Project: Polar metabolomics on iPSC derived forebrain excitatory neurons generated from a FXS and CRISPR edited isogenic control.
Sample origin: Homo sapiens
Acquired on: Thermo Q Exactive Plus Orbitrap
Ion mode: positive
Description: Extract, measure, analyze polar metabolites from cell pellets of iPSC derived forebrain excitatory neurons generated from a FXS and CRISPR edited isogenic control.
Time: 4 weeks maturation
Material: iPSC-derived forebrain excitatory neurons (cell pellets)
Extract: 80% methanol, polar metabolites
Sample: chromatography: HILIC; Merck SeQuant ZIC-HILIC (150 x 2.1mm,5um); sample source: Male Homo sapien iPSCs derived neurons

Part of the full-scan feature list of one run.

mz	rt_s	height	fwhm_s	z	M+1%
98.072	4	2.1e6	17	-	-
97.076	4	1.2e6	111	-	-
110.072	4	8.2e5	12	-	-
124.087	4	6.2e5	32	-	-
116.071	10	5.9e5	15	-	-
95.061	13	6.3e5	17	-	-
116.071	20	5.5e5	13	-	-
74.097	23	4.2e6	32	-	-
73.077	23	1.6e6	32	-	-
98.072	23	1.6e6	66	-	-
110.072	23	7.3e5	10	-	-
95.061	23	7.2e5	32	-	-
73.077	41	1.6e6	10	-	-
74.097	45	3.9e6	10	-	-
73.077	47	1.4e6	7	-	-
112.087	47	1.1e6	114	-	-
74.097	55	3.9e6	6	-	-
130.159	61	1.1e7	38	1	9
74.097	64	4.0e6	10	-	-
73.077	64	1.4e6	23	-	-
88.076	76	2.7e6	72	-	-
136.062	77	1.7e6	41	-	-
95.061	77	6.7e5	60	-	-
168.069	79	3.0e6	13	-	-
116.071	79	6.8e5	28	-	-
74.097	85	4.5e6	22	-	-
116.071	86	6.0e5	20	-	-
98.072	92	1.5e6	29	-	-
74.097	96	4.7e6	36	-	-
73.077	96	1.7e6	38	-	-
110.072	96	8.1e5	33	-	-
124.087	96	5.5e5	71	-	-
130.123	108	6.2e5	99	1	9
168.069	109	2.6e6	12	-	-
237.196	109	9.5e5	39	-	-
840.574	111	1.5e6	7	1	48
812.543	111	1.3e6	7	1	49
838.559	111	8.6e5	7	1	54
814.558	111	6.3e5	7	1	43
532.355	111	5.7e5	12	1	37
504.324	112	1.4e6	10	1	34
627.535	112	1.3e6	9	1	43
790.560	112	9.1e5	9	1	37
904.590	112	6.2e5	7	1	51
801.552	112	5.6e5	7	1	51
663.454	114	6.8e6	9	1	49
680.480	114	2.9e6	9	1	46
768.554	114	2.1e6	13	1	48
766.537	114	1.1e6	11	1	45
750.543	114	1.1e6	10	1	43
752.558	114	1.1e6	11	1	48
724.528	114	9.3e5	9	1	41
708.511	114	8.3e5	9	1	49
84.508	114	7.7e5	9	-	-
794.568	114	5.8e5	11	1	47
796.584	115	5.7e5	11	1	48
782.569	117	6.5e6	13	1	46
810.600	117	4.8e6	13	1	49
808.585	117	3.9e6	13	1	52
836.616	117	9.5e5	13	1	45
838.630	117	6.3e5	13	1	44
744.553	117	6.2e5	16	1	54
718.538	117	6.1e5	14	1	39
834.601	117	6.0e5	10	1	49
760.585	118	2.8e7	16	1	46
732.554	118	1.7e7	14	1	45
758.569	118	1.1e7	13	1	46
786.600	118	7.9e6	14	1	47
784.584	118	4.1e6	14	1	46
756.553	118	1.9e6	13	1	46
84.509	118	1.4e6	13	-	-
780.553	118	1.2e6	13	1	47
300.199	118	9.9e5	10	2	34
746.569	118	9.0e5	17	1	47
81.394	118	8.8e5	13	-	-
806.570	118	6.9e5	11	1	43
84.621	118	6.3e5	13	-	-
754.537	118	5.9e5	11	1	53
84.285	118	5.6e5	13	-	-
734.569	119	1.3e7	21	1	42
393.286	119	5.7e6	10	1	22
449.312	119	4.8e6	10	1	30
730.538	119	3.7e6	14	1	45
706.538	119	3.7e6	16	1	44
444.332	119	2.4e6	11	1	26
488.358	119	1.3e6	11	1	28
184.073	119	1.1e6	24	-	-
704.523	119	1.0e6	13	1	47
336.228	119	6.6e5	10	-	-
81.618	119	5.7e5	18	-	-
383.279	119	5.4e5	11	-	-
728.522	119	5.2e5	14	1	38
376.259	121	3.7e6	10	1	22
400.305	121	2.1e6	10	1	27
356.279	121	1.7e6	10	1	24
415.211	121	7.4e5	11	1	21
532.384	121	5.8e5	11	1	33
378.212	121	5.3e5	9	-	-
432.238	122	4.4e6	10	1	29
237.112	122	8.2e5	11	-	-
295.190	122	5.7e5	9	-	-
311.185	122	5.5e5	10	-	-
330.227	122	5.4e5	9	-	-
387.180	124	3.6e7	10	1	24
404.206	124	1.1e7	10	1	24
105.070	124	5.4e6	11	1	9
267.123	124	3.2e6	10	1	15
243.183	124	2.7e6	10	2	29
121.065	124	2.2e6	11	1	10
118.065	124	9.7e5	13	-	-
91.055	124	9.7e5	13	-	-
369.169	124	9.2e5	10	1	19
281.102	124	7.7e5	10	1	16
113.060	124	5.3e5	18	-	-
318.191	124	5.2e5	11	-	-
283.118	125	2.7e6	13	1	18
219.138	125	2.6e6	14	1	15
119.049	125	2.1e6	11	1	10
98.984	125	1.0e6	6	-	-
532.340	125	9.1e5	13	1	31
265.107	125	5.8e5	11	-	-
111.081	125	5.7e5	18	-	-
334.186	125	5.5e5	10	-	-
703.574	126	4.2e6	16	1	45
316.212	126	2.9e6	11	1	15
520.509	126	2.7e6	20	1	37
530.324	126	2.6e6	13	1	26
403.175	126	1.1e6	13	1	31
492.125	126	9.3e5	17	-	-
401.159	126	8.2e5	13	1	36
528.308	126	7.5e5	10	-	-
548.540	126	7.4e5	27	1	31
228.196	126	6.8e5	23	-	-
470.143	128	1.4e8	10	1	19
206.104	128	2.4e7	11	1	9
136.062	128	8.7e6	11	1	5
265.047	128	6.4e6	11	1	9
939.279	128	3.2e6	9	1	46
254.160	128	1.5e6	11	-	-
298.186	128	1.1e6	9	-	-
284.207	129	1.9e8	10	1	14
267.180	129	1.4e7	10	1	12
502.293	129	3.4e6	11	1	33
328.233	129	2.7e6	10	1	17
98.985	129	8.8e5	7	-	-
269.138	129	5.9e5	10	-	-
237.133	129	5.8e5	9	-	-
480.308	129	5.3e5	11	1	28
240.180	131	2.3e8	9	1	11
223.154	131	6.6e7	10	1	11
103.076	131	2.0e7	10	1	6
147.102	131	1.0e7	9	1	7
268.212	131	2.6e6	7	-	-
255.159	131	1.5e6	11	1	17
191.128	131	1.2e6	9	-	-
241.178	131	9.3e5	7	-	-
261.110	131	7.9e5	11	-	-
241.164	131	7.3e5	7	-	-
312.238	131	7.2e5	9	-	-
279.093	132	1.2e6	11	1	21
731.606	132	9.6e5	21	-	-
177.112	132	6.9e5	17	-	-
524.371	132	6.4e5	11	1	53
289.162	134	5.7e6	13	1	12
305.136	134	1.7e6	13	-	-
522.356	134	9.4e5	11	1	28
454.293	134	5.3e5	13	-	-
496.340	135	2.2e6	11	1	25
123.081	135	1.5e6	21	1	11
520.339	135	1.0e6	11	-	-
97.065	135	8.4e5	21	-	-
161.096	135	5.6e5	10	-	-
115.076	135	5.4e5	26	-	-
136.062	136	2.9e6	7	-	-
245.136	136	1.9e6	13	1	10
253.164	138	4.4e6	9	1	11
270.191	138	3.3e6	9	1	11
177.127	138	2.5e6	9	1	13
476.306	141	6.6e5	9	1	24
209.138	142	4.5e7	9	1	10
104.107	142	1.1e7	10	-	-
86.097	142	1.0e7	10	1	6
226.165	142	5.8e6	9	1	9
226.180	142	4.3e6	9	1	15
244.191	142	1.6e6	9	1	14
133.086	142	1.5e6	20	1	9
89.060	142	1.1e6	10	-	-
432.280	142	8.2e5	9	1	21
163.112	142	6.4e5	10	-	-
231.120	144	3.5e6	7	1	11
309.148	144	7.3e5	7	1	13
247.094	144	5.5e5	7	-	-
165.031	145	2.0e6	9	-	-
388.254	145	9.8e5	9	1	15
417.154	145	5.9e5	9	1	22
343.295	145	5.5e5	10	1	27
165.112	146	1.8e6	9	1	8
344.228	146	8.8e5	9	1	16
149.096	148	5.5e5	9	-	-
302.196	149	2.0e6	7	1	15
283.175	149	7.9e5	7	-	-
300.202	149	7.0e5	7	-	-
239.149	151	1.7e6	7	1	12
192.160	151	1.1e6	9	1	10
239.139	151	8.1e5	16	-	-
220.097	151	5.9e5	9	-	-
189.094	151	5.7e5	7	1	13
104.107	152	1.4e7	10	1	6
116.071	152	7.0e5	26	-	-
174.149	154	9.3e5	35	-	-
195.123	155	2.7e6	16	1	8
95.061	155	5.3e5	22	-	-
104.107	158	1.4e7	6	-	-
114.092	159	1.9e7	13	1	7
400.101	162	1.1e7	46	1	15
470.143	164	2.0e6	6	1	21
181.026	164	9.8e5	12	-	-
90.092	164	7.6e5	32	-	-
144.982	164	6.2e5	7	-	-
105.111	165	9.1e5	59	1	6
104.107	167	1.6e7	9	1	0
86.097	167	7.8e6	29	-	-
97.076	167	7.0e5	25	-	-
120.102	167	5.6e5	25	-	-
95.061	167	5.6e5	35	-	-
338.146	170	1.6e6	26	1	16
151.096	174	1.1e6	17	1	6
168.069	174	1.1e6	48	-	-
332.331	174	6.1e5	33	1	29
104.107	175	1.4e7	9	-	-
104.107	178	1.4e7	6	-	-
73.077	178	1.1e6	23	-	-
120.102	180	5.6e5	36	-	-
224.114	183	9.0e6	19	1	10
154.072	183	1.2e6	19	1	8
168.069	188	1.3e6	25	-	-
86.097	190	5.9e6	12	-	-
202.180	193	1.6e6	23	1	12
83.061	193	6.8e5	29	1	8
86.097	194	5.2e6	14	-	-
123.055	198	1.2e7	13	1	7
116.071	201	8.2e5	29	-	-
167.093	204	7.0e5	17	1	10
86.097	207	5.6e6	38	-	-
216.123	207	1.2e6	27	1	13
97.076	207	8.1e5	43	-	-
73.077	209	1.2e6	16	-	-
130.159	210	8.6e5	9	-	-
120.102	210	5.3e5	13	-	-
178.123	217	2.3e7	67	1	12
246.170	217	5.6e6	28	1	13
74.097	217	4.2e6	19	-	-
73.077	217	1.2e6	10	1	5
90.092	217	8.3e5	16	-	-
139.050	223	1.1e6	9	-	-
120.102	223	5.7e5	6	-	-
139.050	227	1.4e6	13	1	6
121.040	229	2.5e6	17	1	7
170.081	232	1.7e7	17	1	9
152.071	232	2.7e6	14	1	9
90.092	232	7.9e5	10	-	-
157.170	233	5.5e5	30	1	12
73.077	236	1.2e6	14	-	-
104.107	238	1.2e7	9	1	0
168.066	239	6.6e5	17	1	9
104.107	240	1.4e7	9	1	6
74.097	240	4.7e6	19	-	-
136.062	240	1.8e6	29	-	-
73.077	240	1.4e6	7	-	-
226.119	240	1.3e6	29	1	12
97.076	240	1.0e6	58	-	-
130.159	240	9.8e5	51	-	-
102.092	240	9.8e5	140	1	8
90.092	240	9.6e5	9	-	-
150.055	240	8.4e5	16	1	10
284.207	240	6.6e5	6	-	-
95.061	242	5.9e5	32	-	-
150.113	245	2.2e6	22	1	7
232.154	246	2.1e7	26	1	11
73.077	246	1.3e6	9	-	-
90.092	254	8.9e5	12	-	-
144.102	254	8.1e5	36	1	9
73.077	255	1.1e6	7	-	-
116.071	255	8.5e5	14	-	-
128.954	256	5.5e5	87	-	-
73.077	259	1.1e6	7	-	-
120.102	259	7.1e5	48	-	-
276.196	264	9.7e5	207	1	22
104.107	265	1.2e7	13	-	-
98.072	265	1.4e6	121	1	6
112.087	265	1.0e6	162	-	-
90.092	265	8.2e5	10	-	-
222.116	265	7.6e5	19	1	13
95.061	265	6.3e5	14	-	-
134.027	267	6.5e5	16	-	-
118.086	271	1.4e7	120	-	-
200.092	272	2.5e7	20	1	10
74.097	274	5.2e6	25	-	-
116.071	274	2.3e6	29	1	6
73.077	274	1.3e6	12	-	-
97.076	274	9.6e5	13	-	-
130.159	274	8.8e5	10	-	-
118.086	275	1.3e7	6	-	-
171.149	275	2.3e6	74	-	-
220.118	277	2.3e7	22	1	10
242.100	277	2.7e6	25	1	9
120.102	277	6.6e5	9	-	-
202.107	281	1.7e6	49	1	11
73.077	281	1.0e6	6	-	-
210.134	282	7.4e5	19	1	8
137.046	282	5.7e5	7	-	-
245.095	282	5.4e5	25	1	14
212.103	284	5.2e5	22	-	-
136.062	287	2.2e6	45	-	-
97.076	287	1.1e6	6	-	-
90.092	287	1.0e6	22	-	-
120.102	287	7.2e5	10	-	-
104.107	288	1.2e7	36	-	-
88.076	288	3.0e6	163	-	-
98.072	288	1.4e6	56	-	-
73.077	288	1.4e6	23	-	-
130.159	288	1.0e6	33	1	11
95.061	288	7.4e5	33	-	-
110.072	288	7.2e5	145	1	9
114.066	290	1.2e7	13	1	5
218.139	291	7.1e6	20	1	11
136.062	293	1.6e6	19	-	-
144.081	293	1.5e6	6	-	-
149.060	294	1.4e6	6	-	-
166.094	297	1.1e6	16	-	-
166.079	297	1.0e6	9	-	-
118.065	298	5.0e6	9	1	9
166.086	300	1.6e8	16	1	10
121.084	300	1.5e7	10	1	4
144.081	300	2.9e6	13	1	14
120.081	301	1.6e8	14	1	0
103.055	301	1.2e7	14	1	8
149.060	301	2.2e6	7	1	10
190.086	301	1.6e6	14	1	9
107.049	301	1.5e6	13	1	9
210.050	301	1.4e6	23	-	-
91.055	301	1.2e6	16	1	8
167.084	301	7.6e5	14	-	-
131.049	303	1.7e6	14	1	4
121.078	303	5.5e5	13	-	-
214.091	304	9.3e5	27	1	12
234.077	305	4.5e6	35	-	-
88.076	305	4.1e6	43	1	5
171.113	305	3.9e6	264	-	-
250.051	305	2.0e6	32	-	-
144.066	305	6.0e5	19	-	-
156.042	305	5.9e5	92	-	-
208.064	307	7.5e5	20	1	10
104.107	313	8.0e6	9	-	-
74.097	313	4.7e6	20	-	-
73.077	313	1.1e6	33	-	-
137.046	316	1.9e6	13	1	6
250.080	317	5.4e5	15	1	10
86.097	318	3.7e6	13	-	-
112.051	318	3.7e6	13	1	5
130.159	318	8.8e5	20	-	-
112.087	318	8.4e5	35	-	-
171.149	320	2.4e6	70	-	-
117.139	320	7.7e5	15	1	8
72.081	321	1.4e6	20	1	5
136.062	324	1.6e6	12	-	-
90.092	324	1.0e6	10	-	-
174.076	327	7.2e5	16	-	-
97.076	329	7.5e5	19	-	-
124.087	330	8.3e5	13	-	-
95.061	333	1.0e6	20	-	-
327.206	333	5.3e5	13	-	-
104.107	334	9.3e6	24	-	-
124.087	334	9.8e5	9	-	-
98.072	334	8.8e5	13	-	-
83.061	334	8.6e5	10	-	-
95.061	337	9.4e5	31	-	-
198.087	339	2.2e8	17	1	9
110.072	339	1.5e7	11	1	5
156.077	339	4.4e6	17	1	8
436.186	339	4.1e6	16	1	22
152.082	339	3.3e6	17	1	10
199.084	339	1.9e6	17	-	-
76.076	339	5.3e5	19	-	-
180.077	340	3.0e6	17	1	11
450.194	340	1.2e6	26	1	22
284.163	340	7.5e5	20	-	-
105.111	340	5.3e5	26	-	-
86.097	342	4.1e7	7	-	-
715.303	342	1.7e6	16	1	37
93.045	342	6.8e5	17	-	-
477.205	343	4.3e7	17	1	19
204.123	343	2.4e7	17	1	9
239.116	343	2.5e6	17	-	-
239.144	343	8.1e5	9	-	-
239.129	343	5.3e5	17	-	-
239.071	344	7.5e5	10	-	-
104.107	346	5.6e6	7	-	-
515.161	346	6.3e5	21	-	-
239.106	347	4.6e8	18	1	8
